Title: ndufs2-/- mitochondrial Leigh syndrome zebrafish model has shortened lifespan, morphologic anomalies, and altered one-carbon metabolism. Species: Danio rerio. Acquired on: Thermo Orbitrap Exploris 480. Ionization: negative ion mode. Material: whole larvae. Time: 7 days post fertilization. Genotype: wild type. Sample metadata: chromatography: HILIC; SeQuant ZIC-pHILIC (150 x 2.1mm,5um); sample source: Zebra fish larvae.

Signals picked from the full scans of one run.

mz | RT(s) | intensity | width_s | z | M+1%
171.067 | 76 | 5.1e5 | 9 | - | -
213.150 | 76 | 5.1e5 | 12 | - | -
512.278 | 76 | 4.4e5 | 24 | - | -
311.187 | 76 | 4.4e5 | 14 | - | -
475.266 | 78 | 1.4e6 | 19 | 2 | 43
238.075 | 78 | 1.3e6 | 10 | - | -
558.334 | 78 | 1.1e6 | 14 | - | -
260.097 | 78 | 9.7e5 | 12 | - | -
117.020 | 78 | 9.1e5 | 53 | - | -
187.134 | 78 | 8.6e5 | 10 | - | -
486.258 | 78 | 7.9e5 | 9 | 2 | 67
396.155 | 78 | 7.6e5 | 10 | - | -
285.272 | 78 | 6.9e5 | 7 | - | -
207.070 | 78 | 6.7e5 | 9 | - | -
121.030 | 78 | 4.8e5 | 13 | - | -
584.358 | 78 | 4.6e5 | 10 | - | -
98.967 | 78 | 3.9e5 | 23 | - | -
93.010 | 79 | 1.0e6 | 46 | - | -
253.145 | 79 | 8.9e5 | 11 | - | -
248.582 | 80 | 1.9e6 | 7 | - | -
249.033 | 80 | 4.7e5 | 9 | - | -
631.347 | 82 | 2.1e6 | 11 | - | -
322.170 | 82 | 1.8e6 | 10 | - | -
448.242 | 82 | 1.7e6 | 13 | 2 | 56
440.212 | 82 | 1.6e6 | 24 | - | -
719.467 | 82 | 1.3e6 | 17 | - | -
199.134 | 82 | 1.2e6 | 13 | - | -
493.350 | 82 | 9.6e5 | 14 | - | -
304.123 | 82 | 8.4e5 | 14 | - | -
583.382 | 82 | 8.1e5 | 13 | - | -
653.392 | 82 | 8.1e5 | 14 | - | -
474.258 | 82 | 6.9e5 | 7 | - | -
215.129 | 82 | 6.8e5 | 10 | - | -
333.121 | 82 | 6.2e5 | 7 | - | -
484.238 | 82 | 5.2e5 | 13 | - | -
356.256 | 82 | 4.8e5 | 10 | - | -
556.326 | 82 | 4.7e5 | 10 | - | -
101.025 | 82 | 4.7e5 | 22 | - | -
473.752 | 82 | 4.4e5 | 10 | - | -
221.049 | 82 | 3.4e5 | 7 | - | -
114.936 | 83 | 1.9e6 | 7 | - | -
388.181 | 83 | 1.7e6 | 20 | - | -
209.095 | 83 | 1.4e6 | 7 | - | -
450.300 | 83 | 1.4e6 | 33 | - | -
555.350 | 83 | 1.3e6 | 13 | - | -
201.023 | 83 | 1.2e6 | 7 | - | -
390.196 | 83 | 1.2e6 | 10 | - | -
358.133 | 83 | 1.0e6 | 9 | - | -
441.160 | 83 | 9.9e5 | 14 | - | -
526.295 | 83 | 9.7e5 | 24 | - | -
506.326 | 83 | 9.6e5 | 11 | - | -
128.036 | 83 | 8.1e5 | 53 | - | -
302.130 | 83 | 6.7e5 | 23 | - | -
456.258 | 83 | 5.1e5 | 9 | - | -
701.359 | 85 | 1.6e6 | 13 | - | -
462.300 | 85 | 1.3e6 | 9 | - | -
332.154 | 85 | 1.2e6 | 10 | - | -
449.752 | 86 | 1.9e6 | 19 | 2 | 83
437.250 | 86 | 1.5e6 | 14 | - | -
378.196 | 86 | 1.2e6 | 9 | - | -
997.627 | 86 | 1.0e6 | 6 | - | -
236.060 | 86 | 5.1e5 | 7 | - | -
336.150 | 88 | 2.2e6 | 13 | - | -
454.284 | 90 | 9.8e5 | 14 | - | -
310.633 | 92 | 2.0e6 | 9 | - | -
996.623 | 92 | 1.9e6 | 14 | - | -
608.322 | 93 | 2.2e6 | 11 | - | -
525.283 | 93 | 2.1e6 | 27 | - | -
328.163 | 93 | 1.7e6 | 7 | - | -
543.264 | 93 | 1.5e6 | 9 | - | -
133.076 | 93 | 1.5e6 | 13 | - | -
378.160 | 95 | 2.0e6 | 7 | - | -
262.096 | 95 | 1.7e6 | 13 | - | -
213.114 | 96 | 1.9e6 | 4 | - | -
510.254 | 96 | 1.8e6 | 6 | - | -
476.279 | 96 | 1.7e6 | 20 | - | -
351.185 | 96 | 1.6e6 | 7 | - | -
114.937 | 96 | 1.5e6 | 6 | - | -
933.597 | 96 | 1.4e6 | 11 | - | -
717.354 | 96 | 1.4e6 | 4 | - | -
397.187 | 96 | 1.2e6 | 10 | - | -
961.628 | 96 | 1.2e6 | 24 | - | -
429.273 | 96 | 1.1e6 | 7 | - | -
314.209 | 98 | 2.0e6 | 6 | - | -
493.245 | 98 | 1.8e6 | 4 | - | -
159.103 | 98 | 1.4e6 | 8 | - | -
189.114 | 99 | 1.6e6 | 7 | - | -
409.237 | 99 | 1.6e6 | 11 | 1 | 17
466.331 | 99 | 1.5e6 | 24 | 1 | 23
364.188 | 99 | 9.8e5 | 4 | - | -
455.252 | 99 | 9.3e5 | 6 | - | -
462.300 | 100 | 1.0e6 | 11 | 1 | 20
836.547 | 100 | 9.3e5 | 13 | 1 | 57
810.531 | 100 | 8.4e5 | 9 | - | -
566.367 | 100 | 7.3e5 | 19 | - | -
562.314 | 100 | 6.0e5 | 20 | - | -
807.503 | 100 | 5.3e5 | 4 | 1 | 66
495.330 | 100 | 4.9e5 | 10 | - | -
879.503 | 100 | 4.8e5 | 11 | - | -
438.291 | 100 | 4.0e5 | 11 | - | -
